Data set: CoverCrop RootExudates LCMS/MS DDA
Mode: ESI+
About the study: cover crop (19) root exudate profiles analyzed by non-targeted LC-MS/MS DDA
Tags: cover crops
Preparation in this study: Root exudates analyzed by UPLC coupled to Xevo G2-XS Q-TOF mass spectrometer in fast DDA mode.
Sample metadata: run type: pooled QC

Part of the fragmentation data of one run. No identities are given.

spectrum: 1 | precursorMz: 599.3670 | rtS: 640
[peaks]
* 89.0264	56
* 89.0583	88
* 117.0894	36
* 139.0763	31
* 153.0610	33
* 173.1267	33
* 177.1101	38
* 193.1243	27
* 245.1676	28
* 258.1678	35
* 261.1583	27
* 282.0445	29
* 320.1398	31
* 379.1608	55
* 386.2044	39
* 400.9560	58
* 415.2569	48
* 416.0051	28
* 460.1806	59
* 460.2144	28
* 461.3813	31
* 478.1777	100
* 482.4487	40
* 488.2084	59
* 505.3788	42
* 560.1309	40
* 560.3661	65
* 581.3942	31
END

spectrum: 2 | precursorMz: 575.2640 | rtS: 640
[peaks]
* 455.3416	100
END

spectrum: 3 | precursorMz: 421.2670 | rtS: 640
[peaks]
* 98.0228	15
* 100.0399	11
* 165.0998	11
* 180.0006	20
* 206.1492	14
* 220.1698	11
* 225.0559	13
* 248.1702	22
* 264.1521	16
* 269.2047	11
* 278.1781	11
* 309.2989	16
* 320.2600	8
* 322.2768	90
* 322.2939	23
* 322.3085	9
* 324.2925	15
* 335.1993	10
* 359.1895	9
* 374.3082	100
* 375.3087	34
* 378.2994	10
* 380.2269	9
* 386.2553	14
* 390.3076	16
* 391.1152	8
* 404.2369	27
* 404.2631	10
END

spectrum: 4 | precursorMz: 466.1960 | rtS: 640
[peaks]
* 106.0303	3
* 111.1222	4
* 136.1197	4
* 137.1330	5
* 142.9389	3
* 159.1189	3
* 164.9293	3
* 201.1263	4
* 211.0189	3
* 221.1378	3
* 224.9456	23
* 224.9589	5
* 231.0616	3
* 235.2352	3
* 242.9636	13
* 280.1128	3
* 315.1833	3
* 315.7548	6
* 328.6713	4
* 339.1901	3
* 339.2550	4
* 340.6801	4
* 353.3590	3
* 384.2274	5
* 384.2498	49
* 385.1850	100
* 385.2436	3
* 425.2079	6
END

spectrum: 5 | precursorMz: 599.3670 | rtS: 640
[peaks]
* 113.1336	31
* 133.0843	25
* 157.0840	29
* 252.1950	38
* 257.2385	31
* 265.1495	26
* 283.1706	46
* 294.0822	33
* 302.8342	27
* 352.2159	36
* 421.1601	29
* 448.2224	30
* 448.9276	99
* 465.3858	40
* 472.3033	27
* 476.2390	31
* 478.1754	49
* 482.3091	50
* 519.2702	33
* 522.8192	67
* 525.0857	30
* 553.3047	37
* 557.2609	29
* 558.1313	100
* 560.1201	30
* 565.3242	42
* 578.8080	32
* 582.3856	46
END

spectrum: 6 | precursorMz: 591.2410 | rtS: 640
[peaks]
* 132.0477	50
* 137.1337	36
* 147.0469	34
* 147.1230	41
* 184.0224	36
* 201.1646	30
* 211.0567	40
* 250.9540	44
* 257.0690	30
* 280.1861	33
* 301.0768	33
* 354.2312	30
* 386.1880	41
* 449.9225	57
* 459.3224	39
* 462.4885	47
* 475.8077	33
* 497.3318	44
* 504.3107	100
* 507.2737	36
* 511.2749	51
* 530.4726	54
* 545.2925	33
* 550.1690	31
* 550.2722	34
* 555.2630	41
* 563.2950	40
* 574.3925	53
END

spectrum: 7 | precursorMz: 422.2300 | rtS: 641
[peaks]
* 98.9821	7
* 111.1167	12
* 153.1091	9
* 163.1451	6
* 164.0837	6
* 179.9994	36
* 213.0649	15
* 239.2391	6
* 240.2687	6
* 242.2912	8
* 258.9118	13
* 294.2837	24
* 295.2940	9
* 312.1522	7
* 322.2757	82
* 323.2786	27
* 323.2942	10
* 325.2911	21
* 338.2113	7
* 340.2956	18
* 340.3669	8
* 341.1806	14
* 352.6851	9
* 375.3153	17
* 382.2484	7
* 404.2299	11
* 404.2517	100
* 405.2560	12
END

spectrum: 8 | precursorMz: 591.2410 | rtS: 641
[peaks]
* 83.0905	36
* 158.9151	27
* 188.1051	45
* 260.0314	27
* 307.1495	30
* 332.2520	27
* 338.3003	29
* 343.1301	45
* 371.1693	36
* 372.3523	33
* 409.2641	49
* 439.7345	40
* 446.7231	27
* 472.2075	33
* 485.3507	34
* 494.3860	40
* 502.9021	29
* 502.9754	33
* 506.2182	55
* 510.7709	29
* 514.3435	40
* 536.2040	100
* 547.3010	36
* 551.2075	62
* 555.3364	34
* 560.8454	52
* 572.8411	34
* 573.4171	79
END

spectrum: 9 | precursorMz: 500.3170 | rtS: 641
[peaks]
* 57.0645	22
* 59.0486	45
* 103.0589	31
* 117.0898	19
* 121.0400	23
* 170.1133	25
* 227.2247	21
* 245.1606	20
* 296.2364	25
* 311.1582	24
* 317.1443	32
* 320.2019	23
* 379.1541	20
* 380.2190	21
* 385.1735	23
* 386.1823	23
* 422.3626	22
* 439.2952	22
* 443.2818	62
* 451.2208	26
* 451.3077	26
* 456.2926	85
* 459.2535	29
* 459.2964	37
* 459.3167	69
* 460.3316	67
* 483.1995	24
* 500.3242	100
END

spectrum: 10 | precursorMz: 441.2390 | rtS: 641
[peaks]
* 110.0366	6
* 123.0397	2
* 123.0458	2
* 124.0504	8
* 127.0755	1
* 135.1244	1
* 137.0577	18
* 138.0594	1
* 168.0381	3
* 182.0533	3
* 182.0682	2
* 210.0861	5
* 210.0964	2
* 257.2310	1
* 272.0675	4
* 272.0805	2
* 273.0761	100
* 274.0805	5
* 274.0980	1
* 275.0760	1
* 385.1745	1
END

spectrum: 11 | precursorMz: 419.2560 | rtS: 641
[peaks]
* 69.0766	11
* 81.0718	30
* 85.0649	12
* 97.1008	13
* 109.0682	79
* 110.0719	41
* 110.0791	13
* 111.1206	18
* 113.0978	14
* 141.0941	100
* 145.1065	10
* 159.0465	33
* 173.1372	15
* 187.0361	18
* 187.0460	59
* 187.0959	11
* 201.1154	18
* 201.1700	69
* 201.1784	19
* 299.2453	16
* 327.2330	11
* 327.2487	17
* 359.2591	15
* 360.2627	10
* 373.3708	13
* 387.2570	49
* 387.2768	15
* 388.2602	14
END

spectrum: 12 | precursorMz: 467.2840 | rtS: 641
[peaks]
* 117.0973	28
* 127.1512	11
* 131.0781	10
* 133.0834	12
* 137.0600	8
* 171.0771	8
* 177.1058	18
* 186.1356	8
* 187.1499	8
* 195.1221	8
* 218.1164	9
* 231.1453	9
* 241.0684	12
* 245.1947	15
* 261.1794	9
* 276.2712	8
* 371.2045	8
* 385.1752	100
* 385.2332	23
* 386.0097	8
* 386.1811	63
* 391.1431	9
* 392.8680	8
* 408.2618	9
* 427.1898	21
* 427.2241	9
* 427.2932	14
* 449.3089	18
END

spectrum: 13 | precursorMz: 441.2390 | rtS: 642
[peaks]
* 123.0381	3
* 123.0451	4
* 124.0513	6
* 137.0581	18
* 137.0677	2
* 168.0396	2
* 182.0541	3
* 205.1351	2
* 210.0857	6
* 237.1715	2
* 272.0562	2
* 272.0695	8
* 273.0779	100
* 274.0791	8
* 380.3008	1
* 385.1715	1
* 401.2025	1
* 401.2210	2
* 406.4212	1
* 423.3195	2
* 424.1278	1
END

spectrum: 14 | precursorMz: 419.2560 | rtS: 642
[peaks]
* 79.0556	9
* 81.0733	11
* 85.0666	18
* 107.0519	10
* 109.0653	54
* 109.0724	19
* 111.1245	8
* 113.0439	14
* 113.1013	16
* 127.0715	8
* 127.0796	10
* 135.0774	6
* 141.0917	100
* 159.0482	31
* 159.1188	10
* 187.0379	14
* 187.0492	26
* 187.1095	11
* 201.1693	21
* 223.1199	7
* 314.2985	7
* 327.2472	12
* 352.3141	12
* 359.2608	9
* 387.2599	87
* 387.2804	26
* 388.2574	16
* 419.2502	14
END

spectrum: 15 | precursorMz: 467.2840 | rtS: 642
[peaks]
* 133.0841	18
* 154.0520	12
* 219.2165	6
* 224.9391	7
* 267.0595	18
* 267.2200	9
* 287.1781	10
* 321.1853	6
* 348.6810	7
* 357.3883	8
* 385.1842	100
* 385.2018	32
* 385.8508	7
* 386.1874	30
* 426.3434	8
* 449.2303	8
* 450.3255	15
END

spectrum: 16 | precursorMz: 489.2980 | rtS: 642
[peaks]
* 187.0848	100
* 218.9273	85
* 251.1396	98
* 475.2295	79
END

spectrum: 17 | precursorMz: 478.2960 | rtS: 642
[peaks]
* 97.1035	9
* 103.0706	8
* 133.0919	15
* 156.0579	50
* 157.0606	22
* 157.0695	11
* 157.1301	10
* 205.0303	29
* 207.1613	9
* 210.1703	15
* 251.1339	8
* 254.0058	8
* 267.1886	12
* 291.2046	23
* 295.9773	8
* 318.1595	100
* 326.1890	10
* 335.1417	9
* 335.2249	13
* 367.1317	8
* 367.1533	23
* 400.3425	9
* 402.2098	8
* 434.2940	19
* 437.2577	14
* 438.7353	9
* 443.3139	9
* 461.3587	9
END

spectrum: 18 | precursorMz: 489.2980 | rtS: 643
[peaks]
* 471.3027	100
END

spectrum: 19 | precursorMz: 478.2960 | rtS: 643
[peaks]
* 80.0511	25
* 117.0901	22
* 117.0972	22
* 138.1014	29
* 155.1322	18
* 156.0558	58
* 157.0647	19
* 161.0756	16
* 162.9996	17
* 175.0761	12
* 175.1532	14
* 176.1336	13
* 183.0812	34
* 183.0956	50
* 199.9662	12
* 205.8947	13
* 211.1564	17
* 255.0233	14
* 257.0699	12
* 269.1219	23
* 274.0034	14
* 317.1601	19
* 318.1656	100
* 349.2276	12
* 367.1204	32
* 367.1394	28
* 434.2380	23
* 461.3112	14
END

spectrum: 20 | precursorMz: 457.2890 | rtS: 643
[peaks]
* 95.0841	4
* 123.1210	9
* 125.0929	4
* 139.1088	6
* 141.0127	5
* 158.9463	4
* 173.1358	4
* 175.0989	8
* 193.1120	5
* 209.1411	15
* 238.1205	5
* 245.0496	6
* 245.1328	6
* 255.1022	5
* 261.1925	4
* 271.1366	4
* 275.1094	100
* 276.1350	6
* 293.1298	5
* 298.3573	4
* 301.1478	4
* 312.2151	4
* 333.2300	6
* 345.1310	4
* 377.0989	4
* 399.3216	22
* 416.3191	7
* 417.3024	5
END

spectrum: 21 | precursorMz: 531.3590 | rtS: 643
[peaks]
* 93.0700	38
* 139.1095	57
* 169.1311	53
* 176.1406	41
* 193.0852	40
* 259.1693	45
* 273.0964	38
* 289.1669	72
* 290.1826	47
* 290.2599	34
* 291.2296	38
* 304.0290	41
* 319.1712	41
* 331.1989	43
* 372.7174	47
* 373.0924	100
* 390.1684	71
* 394.2114	69
* 407.2288	41
* 420.2226	48
* 432.3162	38
* 461.2802	47
* 473.3027	40
* 477.2455	57
* 488.2008	57
* 510.3147	45
* 513.3527	50
* 515.3030	43
END

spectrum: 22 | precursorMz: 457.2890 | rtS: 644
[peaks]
* 81.0367	5
* 135.0826	3
* 145.1086	5
* 159.1140	6
* 173.1069	7
* 187.1064	4
* 194.9611	6
* 217.1016	4
* 258.1451	3
* 275.1116	100
* 276.1041	5
* 277.1962	4
* 287.1910	7
* 314.2566	3
* 335.8294	4
* 345.1335	3
* 345.1440	4
* 373.2011	5
* 374.3278	4
* 397.2607	5
* 399.3106	15
* 400.3090	4
* 411.2239	5
* 411.3393	4
* 413.2968	4
* 421.3211	4
* 440.3646	4
* 448.3022	8
END

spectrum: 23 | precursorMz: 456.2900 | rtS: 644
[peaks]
* 117.1056	11
* 149.0591	6
* 157.1243	5
* 159.0748	6
* 173.1328	5
* 185.1337	4
* 189.1417	5
* 193.1314	5
* 200.2090	12
* 207.1051	11
* 207.1437	8
* 217.1062	8
* 267.0268	5
* 272.0721	5
* 275.1106	100
* 275.1213	66
* 288.1432	8
* 313.1859	5
* 333.3252	5
* 371.2480	8
* 385.6654	5
* 399.3043	8
* 415.2955	13
* 416.2336	9
* 416.3241	8
* 416.3631	6
* 439.3068	7
* 439.3629	9
END

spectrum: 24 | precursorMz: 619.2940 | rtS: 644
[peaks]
* 331.1883	22
* 336.7012	38
* 403.3369	23
* 440.9576	24
* 450.3988	25
* 456.7236	100
* 458.2202	21
* 559.2509	28
* 564.6910	69
* 579.3290	23
* 594.4541	21
* 607.9412	26
* 611.0161	33
END

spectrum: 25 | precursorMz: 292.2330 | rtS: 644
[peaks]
* 93.0713	47
* 97.0709	47
* 116.0680	51
* 134.0957	47
* 135.1200	43
* 137.1359	71
* 151.1515	82
* 154.1634	86
* 158.1049	47
* 162.1222	47
* 194.1629	76
* 196.1107	80
* 202.0468	53
* 206.1949	100
* 209.1267	55
* 209.9372	69
* 210.1266	86
* 222.0957	47
* 223.1444	61
* 233.1307	86
* 236.1470	80
* 237.1182	45
* 246.2269	51
* 251.0415	47
* 262.1649	55
* 263.1619	76
* 264.2057	84
* 274.0801	51
END

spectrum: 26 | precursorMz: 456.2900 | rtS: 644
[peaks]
* 59.0475	14
* 65.0625	13
* 81.0322	8
* 109.1001	7
* 117.0867	19
* 117.0911	10
* 133.1035	8
* 157.1032	9
* 161.1377	9
* 175.1344	10
* 191.1483	10
* 213.8553	8
* 215.1884	10
* 228.0899	9
* 229.1626	12
* 275.0901	17
* 275.1106	100
* 281.1376	9
* 286.2178	7
* 313.1940	7
* 359.0542	11
* 359.2529	9
* 371.2639	20
* 393.3271	11
* 395.0090	11
* 413.3250	10
* 415.2779	23
* 416.2849	31
END

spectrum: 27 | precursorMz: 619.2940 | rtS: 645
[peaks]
* 492.3838	58
* 499.3702	100
END

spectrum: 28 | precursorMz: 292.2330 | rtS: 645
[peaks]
* 91.0559	100
* 95.0857	45
* 95.0919	31
* 100.1137	28
* 107.0884	31
* 109.1040	38
* 124.1121	31
* 125.9649	43
* 140.1076	73
* 140.1330	41
* 150.1243	31
* 153.0714	34
* 154.0121	36
* 168.1507	42
* 177.1322	76
* 194.0808	31
* 207.1163	66
* 208.1113	51
* 211.0599	30
* 216.0154	62
* 223.1352	36
* 235.1447	35
* 236.1926	35
* 251.0511	34
* 262.2273	31
* 263.1541	38
* 274.2052	64
* 276.1387	39
END

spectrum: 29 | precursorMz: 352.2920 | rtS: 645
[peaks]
* 67.0531	23
* 71.0851	18
* 77.0335	17
* 79.0595	17
* 81.0719	100
* 83.0835	19
* 91.0553	24
* 93.0736	33
* 95.0820	38
* 95.0918	50
* 97.0980	19
* 105.0783	16
* 107.0860	24
* 109.1010	89
* 110.1101	55
* 111.0853	15
* 121.1037	24
* 123.0814	16
* 123.1176	19
* 133.1031	17
* 135.1161	18
* 137.0997	31
* 137.1335	19
* 141.1324	24
* 161.1403	57
* 166.1492	18
* 311.2504	31
* 335.2973	16
END

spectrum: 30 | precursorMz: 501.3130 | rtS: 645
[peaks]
* 149.0688	36
* 157.1056	9
* 195.0943	71
* 195.1042	100
* 195.1132	26
* 196.1070	8
* 199.0882	14
* 277.0796	53
* 279.0234	9
* 298.1182	10
* 304.2872	24
* 310.1753	8
* 319.1374	99
* 319.1604	9
* 329.2149	34
* 351.2096	8
* 353.2620	8
* 379.1600	92
* 389.2045	81
* 389.3280	8
* 421.3058	13
* 443.3356	17
* 456.3141	10
* 461.2860	12
* 472.3093	15
* 483.3268	10
* 484.3538	9
* 484.3683	29
END

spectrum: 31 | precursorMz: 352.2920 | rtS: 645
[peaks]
* 67.0554	18
* 69.0714	10
* 71.0941	14
* 79.0547	18
* 81.0698	62
* 83.0853	20
* 95.0871	100
* 96.0916	10
* 100.1097	8
* 107.0850	10
* 109.1038	79
* 111.0811	11
* 121.1053	27
* 123.1123	17
* 141.1314	20
* 147.1192	22
* 149.1348	8
* 153.1264	8
* 159.1275	12
* 161.1339	12
* 189.1624	8
* 195.1696	11
* 209.1908	9
* 219.1871	16
* 221.1965	11
* 311.2559	10
* 317.2898	11
* 335.2908	13
END

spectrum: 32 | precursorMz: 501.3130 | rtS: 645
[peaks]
* 151.0427	9
* 179.1163	10
* 195.0934	34
* 195.1020	79
* 196.1029	10
* 196.1130	9
* 253.0679	8
* 255.1608	7
* 258.1921	19
* 259.0699	11
* 260.0740	15
* 277.0789	19
* 277.0933	22
* 278.0805	9
* 295.1669	9
* 319.1385	59
* 319.1481	26
* 320.1418	15
* 329.2238	29
* 379.1509	31
* 379.1679	100
* 388.2975	9
* 389.1999	45
* 389.2138	37
* 429.2834	7
* 443.3557	8
* 461.2931	7
* 467.8282	10
END

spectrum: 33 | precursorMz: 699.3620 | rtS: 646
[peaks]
* 227.1736	3
* 244.0467	2
* 329.0747	2
* 365.2146	2
* 421.3187	2
* 422.3300	2
* 467.2487	2
* 491.2068	3
* 517.3850	2
* 517.3989	3
* 520.7843	2
* 522.3681	2
* 528.6649	2
* 529.3352	2
* 541.2968	8
* 557.2599	2
* 599.3087	2
* 612.3934	2
* 613.0905	3
* 628.5573	2
* 641.3571	5
* 641.3940	2
* 653.3710	4
* 660.1364	3
* 666.8450	2
* 677.4087	3
* 684.0333	4
* 699.3669	100
END

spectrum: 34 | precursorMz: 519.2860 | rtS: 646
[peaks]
* 126.0921	5
* 131.0434	4
* 149.0244	4
* 205.0647	5
* 213.0441	5
* 225.1319	4
* 274.1197	6
* 287.1698	4
* 308.1035	8
* 327.2848	4
* 351.0059	7
* 353.0742	7
* 355.0743	8
* 367.1894	4
* 372.2927	5
* 395.1324	6
* 397.1340	49
* 414.1580	5
* 416.0161	4
* 434.3552	6
* 437.1834	13
* 438.1616	100
* 456.1709	11
* 472.1008	5
* 475.3098	11
* 478.0371	6
* 479.3271	9
* 519.2892	55
END

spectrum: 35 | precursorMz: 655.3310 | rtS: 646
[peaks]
* 103.0369	20
* 135.1188	23
* 171.1082	22
* 218.0947	21
* 222.1315	72
* 233.1775	20
* 233.1972	20
* 239.1311	22
* 295.1409	22
* 306.2482	22
* 387.1804	28
* 454.7615	22
* 458.2766	23
* 459.2647	24
* 486.2801	52
* 487.2587	19
* 487.2757	22
* 506.2730	25
* 508.9587	27
* 525.9052	32
* 554.3166	21
* 570.7236	48
* 573.2932	100
* 614.2112	35
* 614.8541	21
* 615.3931	26
* 621.3438	21
* 637.5365	22
END

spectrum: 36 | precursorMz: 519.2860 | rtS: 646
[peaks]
* 184.1208	5
* 261.1284	2
* 268.9743	4
* 274.1229	4
* 275.0943	2
* 307.0374	2
* 311.0256	3
* 314.1628	2
* 324.8629	3
* 351.3401	2
* 355.0843	3
* 363.0905	2
* 371.2814	3
* 372.2816	2
* 397.1335	15
* 397.1593	3
* 398.1405	3
* 403.2855	2
* 437.1231	2
* 437.1628	4
* 438.1594	100
* 439.1579	3
* 439.1800	2
* 456.1580	3
* 456.8936	2
* 475.3243	6
* 478.9126	4
* 502.5120	3
END

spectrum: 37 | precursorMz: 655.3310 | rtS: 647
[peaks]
* 231.1058	14
* 256.1194	14
* 281.2092	13
* 305.2533	18
* 375.2088	9
* 413.1427	10
* 460.2725	14
* 460.2892	9
* 461.2805	25
* 484.7641	19
* 488.2812	10
* 489.2668	16
* 489.2818	21
* 511.4071	14
* 517.3721	39
* 528.2893	9
* 534.1429	9
* 572.2979	13
* 573.2629	11
* 573.2935	29
* 574.2856	100
* 574.3091	26
* 592.4628	9
* 609.3146	9
* 611.1920	11
* 626.3792	15
* 637.5659	13
* 643.3825	13
END

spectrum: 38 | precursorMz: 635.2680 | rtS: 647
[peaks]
* 165.0807	37
* 283.1776	40
* 351.4109	37
* 385.1965	100
* 404.1656	56
* 482.3001	57
* 500.3815	72
* 513.2799	51
* 550.2705	49
* 573.2513	37
* 577.1801	72
* 591.3461	73
* 596.5226	52
* 599.4233	55
* 606.3939	80
* 612.0638	68
* 617.4423	72
END

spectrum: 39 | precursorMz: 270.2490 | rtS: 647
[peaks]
* 72.0838	5
* 78.0414	6
* 81.0328	4
* 83.0885	5
* 107.0466	5
* 109.1007	5
* 114.0975	6
* 143.9849	9
* 144.0584	5
* 147.1170	5
* 158.0386	5
* 158.1530	4
* 158.1578	7
* 161.1154	4
* 165.0458	5
* 170.0977	6
* 171.1044	5
* 200.2036	100
* 201.2064	9
* 214.2212	6
* 226.1296	5
* 227.1651	6
* 228.0897	6
* 229.2419	8
* 240.0854	16
* 254.0522	7
* 254.0860	5
* 255.1623	4
END

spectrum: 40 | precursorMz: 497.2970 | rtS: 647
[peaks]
* 95.0858	19
* 121.0647	16
* 121.1070	14
* 131.0853	19
* 133.0890	16
* 135.0455	100
* 135.0527	59
* 137.1364	14
* 147.0916	17
* 147.1220	55
* 153.0565	51
* 159.0803	16
* 189.1628	29
* 195.1790	15
* 251.1617	21
* 254.1663	16
* 255.1784	27
* 281.1519	17
* 285.1598	18
* 287.2777	47
* 295.2036	16
* 345.2591	17
* 395.3444	19
* 439.3486	14
* 440.2967	16
* 452.3492	24
* 457.2464	20
* 457.3374	51
END

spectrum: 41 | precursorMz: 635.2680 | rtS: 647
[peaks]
* 136.0915	78
* 282.2515	74
* 331.9968	86
* 385.1750	96
* 429.7868	100
* 452.3039	65
* 547.1258	55
* 554.2919	74
* 554.3308	90
* 555.3151	69
* 614.3790	55
END

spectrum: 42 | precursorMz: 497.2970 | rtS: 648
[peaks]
* 95.0877	32
* 124.0835	17
* 133.0891	25
* 135.0443	100
* 135.1128	22
* 147.1166	40
* 149.0984	14
* 161.1396	14
* 179.1853	28
* 189.1658	22
* 190.1743	14
* 203.1792	25
* 209.1344	14
* 231.2229	14
* 263.1601	37
* 271.2438	22
* 279.1027	15
* 287.2150	15
* 287.2720	27
* 299.2043	19
* 305.3011	25
* 421.3161	34
* 451.3039	15
* 453.2855	14
* 455.2496	19
* 457.3387	26
* 468.3296	39
* 497.2948	57
END

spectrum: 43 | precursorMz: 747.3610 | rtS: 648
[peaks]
* 118.0889	1
* 209.1281	1
* 266.1715	1
* 293.2207	2
* 343.2018	1
* 385.1778	25
* 386.1782	2
* 444.1798	1
* 459.2532	1
* 463.1599	1
* 497.8169	1
* 518.9646	1
* 533.3155	3
* 549.0710	1
* 577.3357	1
* 578.3077	1
* 621.4212	1
* 628.0175	1
* 635.8806	1
* 664.3708	1
* 665.1252	1
* 665.4078	1
* 701.3990	1
* 703.9088	1
* 730.3373	1
* 730.5359	2
* 731.4124	1
* 747.3707	100
END

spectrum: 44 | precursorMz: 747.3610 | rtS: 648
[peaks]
* 221.1340	1
* 227.2385	1
* 249.1174	1
* 249.1578	1
* 347.1265	1
* 385.1783	19
* 385.2156	1
* 386.1774	6
* 386.2009	3
* 408.2757	2
* 421.2453	1
* 452.1884	1
* 455.2138	1
* 469.2640	1
* 522.2362	1
* 558.2759	1
* 592.3032	1
* 618.4957	1
* 622.4468	1
* 628.0047	2
* 629.1170	1
* 631.4655	1
* 642.3623	1
* 663.4649	1
* 665.0920	1
* 730.9469	1
* 738.3014	1
* 747.3712	100
END

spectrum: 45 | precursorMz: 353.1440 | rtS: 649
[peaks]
* 79.0581	5
* 95.0845	13
* 97.0977	4
* 103.0778	4
* 107.0813	6
* 109.1009	6
* 122.1051	6
* 153.1269	9
* 160.1228	7
* 164.9000	6
* 171.0079	6
* 179.1068	6
* 184.1705	4
* 189.0135	100
* 190.0118	6
* 190.0238	7
* 195.1781	6
* 198.0594	5
* 215.1916	8
* 229.2425	12
* 251.1368	4
* 271.0930	47
* 296.3028	8
* 312.2615	7
* 326.1926	4
* 336.1589	5
* 336.1853	6
* 336.3179	6
END

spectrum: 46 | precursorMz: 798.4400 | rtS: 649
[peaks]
* 168.0642	1
* 227.0802	1
* 235.1541	1
* 310.2040	1
* 329.1966	1
* 394.1614	1
* 425.1646	1
* 425.4249	1
* 457.1559	2
* 460.2511	1
* 468.1770	1
* 483.2123	1
* 495.3763	1
* 522.6298	1
* 573.3043	1
* 643.8877	1
* 667.4404	1
* 681.1362	1
* 688.4015	1
* 717.2336	1
* 719.7882	3
* 755.8973	1
* 755.9283	1
* 757.4607	2
* 759.9615	1
* 762.4938	1
* 781.5316	1
* 798.4435	100
END

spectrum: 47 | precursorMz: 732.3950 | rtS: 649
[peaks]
* 102.0730	2
* 105.0728	1
* 137.0591	1
* 180.1147	1
* 221.1287	1
* 276.1249	1
* 291.2201	1
* 357.1162	1
* 402.1653	1
* 444.3025	1
* 476.2638	1
* 513.2137	1
* 545.3726	2
* 553.2026	1
* 570.1739	1
* 621.3052	1
* 627.1951	1
* 632.9302	1
* 637.3616	2
* 650.8262	1
* 664.4018	1
* 673.7424	1
* 680.3992	1
* 691.4385	1
* 715.4379	1
* 725.2526	1
* 730.4429	1
* 732.4052	100
END

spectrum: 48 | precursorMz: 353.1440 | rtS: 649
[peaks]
* 69.0728	7
* 83.0864	3
* 95.0874	3
* 96.0901	3
* 97.0653	3
* 105.0697	3
* 110.0708	3
* 121.1049	3
* 123.1167	7
* 133.1022	6
* 142.9369	2
* 171.0034	6
* 171.0100	4
* 171.0607	2
* 175.1347	4
* 176.1641	3
* 183.1226	3
* 189.0158	100
* 190.0220	6
* 193.1203	3
* 215.0486	3
* 240.8795	6
* 266.1940	3
* 271.0944	36
* 271.1039	11
* 272.1004	3
* 321.0782	5
* 336.3081	7
END

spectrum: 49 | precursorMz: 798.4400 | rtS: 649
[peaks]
* 133.0757	1
* 145.1218	1
* 149.1051	2
* 166.0998	2
* 237.1281	1
* 340.1990	1
* 385.1746	2
* 393.1500	1
* 398.1903	1
* 402.1496	1
* 426.2852	3
* 441.2210	1
* 484.6607	1
* 503.0943	1
* 522.0484	2
* 575.2332	1
* 582.6812	3
* 588.3672	1
* 603.1506	1
* 610.3345	2
* 663.3440	1
* 692.9303	1
* 716.4297	1
* 757.3298	1
* 757.3676	2
* 789.9903	1
* 790.0374	1
* 798.4452	100
END

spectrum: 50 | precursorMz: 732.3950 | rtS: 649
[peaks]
* 124.0844	1
* 133.0919	1
* 155.1024	1
* 191.1061	1
* 233.1773	1
* 401.1686	1
* 471.2596	1
* 504.3919	1
* 683.8275	1
* 726.3439	1
* 732.4026	100
END

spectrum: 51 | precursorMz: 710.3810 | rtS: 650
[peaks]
* 155.0978	1
* 175.1273	1
* 177.1132	1
* 385.1895	1
* 554.8078	1
* 671.3812	1
* 710.3895	100
END
